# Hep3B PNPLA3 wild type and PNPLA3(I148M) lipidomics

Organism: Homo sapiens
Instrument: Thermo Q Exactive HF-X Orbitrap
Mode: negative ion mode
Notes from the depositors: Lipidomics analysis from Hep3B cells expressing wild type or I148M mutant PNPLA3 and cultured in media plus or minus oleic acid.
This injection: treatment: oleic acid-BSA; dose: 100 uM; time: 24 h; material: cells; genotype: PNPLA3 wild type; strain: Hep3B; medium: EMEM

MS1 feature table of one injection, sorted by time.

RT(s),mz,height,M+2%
584,796.590,1.2e5,-
584,827.555,9.3e4,-
584,1061.481,7.7e4,-
585,820.516,3.4e5,-
585,993.492,1.7e5,-
585,829.592,1.1e5,-
585,987.476,9.5e4,-
585,770.535,8.7e4,-
585,248.953,7.4e4,-
586,1339.733,2.4e5,40
586,1225.741,2.2e5,-
586,765.576,8.2e4,-
587,693.471,1.9e5,-
587,900.576,1.2e5,-
587,1743.062,8.9e4,-
587,744.596,7.7e4,-
587,227.092,4.4e4,-
588,714.508,2.1e5,-
588,467.447,1.1e5,-
589,481.462,6.3e4,-
590,764.524,1.5e5,-
590,440.418,6.8e4,-
591,819.519,3.5e5,-
591,1087.494,1.9e5,-
591,473.282,1.7e5,-
591,1613.061,1.6e5,-
591,207.088,7.4e4,-
592,859.586,3.4e5,-
592,1790.053,2.0e5,69
592,742.632,1.7e5,-
592,702.587,1.7e5,-
592,220.883,1.5e5,-
592,901.506,1.4e5,-
592,833.565,1.3e5,-
592,774.487,1.2e5,-
592,967.497,1.1e5,-
592,302.829,1.0e5,-
592,839.618,1.0e5,-
592,210.883,9.2e4,-
592,221.878,6.5e4,-
593,884.016,3.1e5,-
593,727.600,2.1e5,-
593,1572.085,1.8e5,-
593,847.533,1.5e5,-
593,220.889,1.4e5,-
593,1718.057,1.4e5,-
593,935.549,1.1e5,-
593,1859.042,1.1e5,-
593,221.140,1.1e5,-
593,236.105,9.7e4,-
593,482.335,9.0e4,-
593,875.933,3.1e5,-
593,299.919,3.1e5,-
593,891.236,3.0e5,-
593,876.920,1.5e5,-
593,892.255,1.4e5,-
593,884.046,1.3e5,-
593,833.473,1.2e5,-
593,221.134,1.1e5,-
593,294.179,1.0e5,-
593,1155.479,6.9e4,-
594,922.610,2.4e5,-
594,1081.478,1.9e5,-
594,1614.063,1.8e5,-
594,743.595,1.6e5,-
594,883.032,1.5e5,-
594,954.532,1.4e5,-
594,968.504,1.4e5,-
594,1088.497,1.2e5,-
594,220.877,9.3e4,-
594,718.574,8.1e4,-
594,681.614,6.6e4,-
595,846.529,3.3e5,-
596,843.520,1.0e5,-
597,836.543,3.8e5,20
597,244.985,1.2e5,-
597,756.518,5.9e4,-
597,218.877,4.5e4,-
598,787.510,2.6e5,-
598,804.479,9.7e4,-
598,664.477,8.7e4,-
598,738.581,4.3e4,-
599,718.482,3.8e5,-
599,763.561,2.7e5,-
599,271.016,1.7e5,-
599,977.537,9.6e4,-
599,228.905,7.4e4,-
599,910.506,6.2e4,-
599,275.076,4.0e4,-
600,232.986,7.8e4,-
600,304.914,5.1e4,-
600,872.467,4.5e4,-
600,310.931,4.5e4,-
600,832.558,4.0e4,-
601,1297.763,1.4e5,37
601,740.522,7.9e4,-
601,761.501,6.2e4,-
601,715.510,5.3e4,-
601,830.596,4.9e4,-
601,854.496,5.9e4,-
601,430.069,4.6e4,-
601,387.102,4.0e4,-
601,215.092,3.9e4,-
602,529.390,9.8e4,-
602,780.480,8.9e4,-
602,731.551,6.8e4,-
602,280.983,5.5e4,-
602,995.508,4.1e4,-
602,864.566,4.0e4,-
603,868.532,1.0e5,-
603,1110.690,8.8e4,-
603,876.499,8.3e4,-
603,233.930,6.2e4,-
603,813.493,4.5e4,-
603,269.212,4.5e4,-
603,684.503,3.9e4,-
604,830.494,2.6e5,-
604,898.482,1.3e5,-
604,927.523,1.1e5,-
604,892.467,6.5e4,-
604,595.325,5.8e4,-
604,676.492,4.1e4,-
605,802.551,3.4e5,-
605,862.560,2.7e5,-
605,785.534,8.8e4,-
605,966.471,5.3e4,-
605,1064.692,4.3e4,-
605,581.138,4.0e4,-
606,759.563,3.1e5,-
606,769.503,1.9e5,-
606,730.547,1.0e5,-
606,551.479,5.8e4,-
606,315.254,4.4e4,-
606,761.571,4.1e4,-
607,1109.694,9.7e4,-
607,845.520,7.6e4,-
607,311.223,5.9e4,-
607,302.832,4.2e4,-
608,1058.639,9.1e4,-
608,1028.507,6.6e4,-
608,824.497,5.0e4,-
608,211.097,4.6e4,-
608,228.994,4.3e4,-
608,229.144,4.2e4,-
608,232.931,3.9e4,-
609,1063.689,7.1e4,-
609,1152.626,5.2e4,-
609,440.419,4.6e4,-
609,499.435,3.8e4,-
610,892.532,3.4e5,25
610,1849.213,6.8e4,-
610,744.497,6.4e4,-
610,236.930,5.6e4,-
610,474.285,4.4e4,-
610,302.827,4.3e4,-
610,796.517,3.1e5,-
610,960.520,1.3e5,-
610,1204.643,1.2e5,-
610,954.502,5.4e4,-
610,856.509,4.5e4,-
611,788.517,1.0e5,-
612,878.577,1.1e5,-
612,618.451,5.2e4,-
613,795.518,3.8e5,-
613,895.534,3.6e5,25
613,986.535,1.1e5,-
613,920.554,6.2e4,-
613,203.060,4.9e4,-
615,980.518,6.4e4,-
615,866.449,5.7e4,-
616,804.479,2.7e5,-
616,791.544,1.0e5,-
616,872.467,9.3e4,-
616,987.538,6.8e4,-
616,409.311,4.6e4,-
616,1048.505,3.8e4,-
617,918.548,3.2e5,-
617,1542.052,6.0e4,-
617,964.538,5.9e4,-
618,821.532,2.1e5,-
618,674.476,1.1e5,-
618,736.585,9.9e4,-
618,619.466,7.6e4,-
618,766.533,5.8e4,-
619,847.549,3.0e5,-
619,316.948,4.3e4,-
619,485.000,9.7e4,-
619,233.930,7.7e4,-
619,226.965,5.6e4,-
620,756.406,6.1e4,-
620,1568.069,5.8e4,-
621,966.470,1.7e5,-
621,708.518,1.3e5,-
621,960.454,9.8e4,-
621,329.032,9.6e4,-
621,239.092,4.8e4,-
621,527.467,4.6e4,-
621,846.471,4.4e4,-
622,898.482,3.0e5,-
622,772.520,2.2e5,-
622,892.465,1.6e5,-
622,1526.020,1.5e5,-
622,735.582,1.4e5,-
622,750.527,1.3e5,-
622,715.612,1.0e5,-
622,722.588,9.8e4,-
622,876.496,8.7e4,-
622,728.603,8.1e4,-
622,694.482,7.9e4,-
622,762.117,7.6e4,-
622,762.882,7.0e4,-
622,207.088,6.5e4,-
622,815.509,6.5e4,-
622,1034.456,5.4e4,-
622,796.552,4.7e4,-
622,684.502,4.2e4,-
623,816.654,1.3e5,-
623,544.450,9.7e4,-
623,702.507,9.7e4,-
623,744.596,8.3e4,-
623,824.616,6.0e4,-
624,1094.684,3.3e5,28
624,407.168,1.2e5,-
624,791.614,5.6e4,-
624,743.633,5.2e4,-
625,846.529,1.6e5,-
625,748.612,1.5e5,-
625,508.473,1.4e5,-
625,242.943,1.1e5,-
625,571.469,9.4e4,-
625,737.578,6.9e4,-
625,482.335,6.1e4,-
626,951.521,1.6e5,-
627,344.979,7.3e4,-
627,715.556,7.0e4,-
628,721.585,1.8e5,-
628,732.625,1.6e5,-
628,227.092,4.7e4,-
628,953.537,2.7e5,-
628,760.558,2.4e5,-
628,481.332,1.7e5,-
628,214.134,1.5e5,-
628,212.910,1.0e5,-
628,1021.523,9.8e4,-
628,241.996,9.8e4,-
628,701.496,7.8e4,-
628,683.610,7.0e4,-
628,926.591,5.9e4,-
629,727.645,2.0e5,-
629,795.587,1.8e5,-
629,699.617,1.5e5,-
629,824.625,1.3e5,-
629,977.494,1.3e5,-
629,714.552,7.8e4,-
630,860.589,1.4e5,-
630,903.491,1.2e5,-
630,849.564,1.1e5,-
630,228.905,9.4e4,-
630,1458.147,6.0e4,-
631,473.282,1.7e5,-
631,823.623,1.6e5,-
631,702.586,1.2e5,-
631,730.657,8.9e4,-
631,971.478,7.7e4,-
632,909.507,2.0e5,-
632,1549.074,1.3e5,-
633,739.509,3.1e5,-
633,746.498,3.0e5,-
633,829.594,1.3e5,-
633,727.600,1.3e5,-
633,779.844,8.5e4,-
634,945.510,1.7e5,-
634,794.555,1.4e5,-
634,481.462,1.1e5,-
634,761.604,7.1e4,-
635,833.603,1.2e5,-
635,800.586,8.4e4,-
635,737.537,2.2e5,-
635,742.633,1.6e5,-
635,1574.098,1.4e5,-
635,747.419,1.3e5,-
636,1587.106,1.4e5,-
637,861.544,3.5e5,-
637,764.555,2.8e5,-
637,741.609,1.7e5,-
637,749.603,1.4e5,-
638,1518.119,3.6e5,50
638,738.541,1.6e5,-
638,800.613,1.5e5,-
638,946.514,9.0e4,-
639,741.647,2.5e5,-
639,748.179,1.8e5,-
639,1586.107,1.4e5,-
639,741.582,9.7e4,-
640,534.489,2.7e5,-
640,772.515,1.9e5,-
640,688.495,1.7e5,-
640,747.712,1.5e5,-
640,862.547,1.3e5,-
640,831.527,1.3e5,-
641,1555.132,1.4e5,-
642,1026.253,1.1e5,-
642,1025.254,9.5e4,-
643,1553.127,2.8e5,-
643,481.332,2.7e5,-
643,980.519,8.7e4,-
643,816.605,7.7e4,-
644,711.653,1.6e5,-
644,843.592,1.4e5,-
644,820.570,1.3e5,-
644,1656.119,1.2e5,-
644,986.535,1.1e5,-
644,864.577,7.3e4,-
644,859.583,6.3e4,-
644,212.640,4.8e4,-
645,473.282,2.7e5,-
645,702.587,1.2e5,-
645,873.552,7.4e4,-
646,815.651,3.1e5,-
646,686.478,1.2e5,-
646,761.605,1.2e5,-
647,479.351,2.2e5,-
647,720.590,2.0e5,-
647,797.533,1.8e5,-
647,433.330,1.7e5,-
647,439.415,1.7e5,-
647,339.200,1.3e5,-
647,727.601,1.3e5,-
647,315.254,1.3e5,-
647,545.347,1.2e5,-
647,242.176,1.2e5,-
647,1579.142,1.1e5,-
647,730.657,8.7e4,-
647,1485.205,8.1e4,-
647,795.681,6.3e4,-
648,560.228,3.8e5,-
648,473.344,3.6e5,-
648,796.514,3.6e5,-
648,722.616,3.3e5,-
648,557.228,3.2e5,63
648,562.229,3.1e5,-
648,325.184,2.3e5,-
648,531.350,2.3e5,-
648,761.532,2.2e5,-
648,264.934,2.0e5,-
648,1453.094,1.8e5,45
648,425.400,1.7e5,-
648,485.273,1.7e5,-
648,1556.092,1.7e5,69
648,553.337,1.6e5,-
648,743.595,1.6e5,-
648,1683.139,1.5e5,-
648,700.492,1.5e5,-
648,397.368,1.5e5,-
648,481.462,1.3e5,-
648,265.148,1.3e5,-
648,232.986,1.2e5,-
648,736.584,1.1e5,-
648,313.238,1.1e5,-
648,914.577,8.4e4,-
648,1488.169,8.2e4,-
649,475.360,3.2e5,-
649,311.168,3.1e5,-
649,1457.062,2.1e5,-
649,511.325,1.9e5,-
649,297.153,1.3e5,-
649,329.233,1.0e5,-
649,730.581,8.6e4,-
649,474.364,7.7e4,-
650,659.466,2.5e5,-
650,1582.103,2.4e5,63
650,455.410,1.9e5,-
650,501.268,1.2e5,-
650,411.384,1.2e5,-
650,504.354,1.2e5,-
650,1580.144,9.9e4,-
650,267.010,9.8e4,-
650,469.426,9.2e4,-
650,495.478,8.4e4,-
650,699.616,6.9e4,-
650,269.131,6.8e4,-
651,719.586,3.4e5,-
651,944.563,2.8e5,-
651,781.631,2.6e5,-
651,822.530,1.9e5,-
651,735.581,1.7e5,-
651,832.503,1.7e5,-
651,483.442,1.6e5,-
651,606.510,1.5e5,-
651,297.162,1.3e5,-
651,830.597,1.2e5,-
651,511.473,6.9e4,-
651,1456.058,2.1e5,-
651,453.431,1.8e5,-
651,1448.124,1.8e5,-
651,734.536,1.7e5,-
651,762.130,1.7e5,-
651,762.907,1.6e5,-
651,1569.069,1.6e5,-
651,880.487,9.0e4,-
